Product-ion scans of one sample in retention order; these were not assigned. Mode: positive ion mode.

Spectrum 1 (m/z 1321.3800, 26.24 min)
strong (>30%): 1303.729 867.933 707.596 1264.722 784.120 1125.779 405.269 709.775 1276.288 953.087 1052.397 1177.007 1261.219 488.362

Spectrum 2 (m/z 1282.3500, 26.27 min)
strong (>30%): 357.037 431.156 356.081 432.077 355.137 505.149 506.214 1265.283 430.114 358.058 429.210 504.112 433.119 507.101

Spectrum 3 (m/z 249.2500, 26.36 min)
strong (>30%): 132.116
medium (5-30%): 118.104 231.132

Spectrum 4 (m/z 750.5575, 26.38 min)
strong (>30%): 733.007 732.188
medium (5-30%): 714.671 690.643 507.553 692.459 479.549 689.966 620.412 715.664 522.534 665.490 523.729 494.585

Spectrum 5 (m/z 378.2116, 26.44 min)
strong (>30%): 99.044 123.080 360.118 360.298 141.091 360.236 319.194 359.342 198.097 318.202 215.134 250.784 364.324 140.981

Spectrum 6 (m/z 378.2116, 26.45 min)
strong (>30%): 360.259 361.212
medium (5-30%): 157.193 248.253 123.139 195.164 113.108 318.182 359.217 101.137 342.414 343.173 115.150 290.204

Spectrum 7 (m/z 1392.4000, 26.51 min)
strong (>30%): 1374.942 1357.062
medium (5-30%): 896.614 1044.128 855.784 1345.617 1375.708 1359.532 1330.652 1333.507 1384.283 1308.216 767.937 1164.772

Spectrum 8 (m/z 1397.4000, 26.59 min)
strong (>30%): 1379.115 1380.065 1144.984
medium (5-30%): 1312.441 1146.024 1362.286 1337.487 1361.338 1235.374 1324.426 1336.660 389.196 1140.994 1049.019

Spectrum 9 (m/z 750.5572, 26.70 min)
strong (>30%): 732.862
medium (5-30%): 732.008 690.554 338.339 714.989 689.516 733.796 692.546 620.496 662.478 479.462 356.423 412.485 676.632

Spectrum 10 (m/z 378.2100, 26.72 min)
strong (>30%): 360.289 115.075 99.043 97.064 142.098 123.080 141.091 139.076 333.089 194.115 240.969 359.326 145.017 101.059

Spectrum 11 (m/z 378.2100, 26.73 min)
strong (>30%): 360.335 361.185 359.714 318.004
medium (5-30%): 319.053 343.209 320.174 123.132 115.058 248.253 97.099 336.349 195.132 113.140

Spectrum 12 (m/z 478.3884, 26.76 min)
strong (>30%): 461.312 460.427
medium (5-30%): 418.458 443.253 419.317 459.444 421.187 433.357 420.314 442.323 391.324 469.231 365.263 435.259

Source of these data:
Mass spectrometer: LTQ Velos ETD
Run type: blank
Method: LC-MS/MS lipidomics, positive mode
Dataset: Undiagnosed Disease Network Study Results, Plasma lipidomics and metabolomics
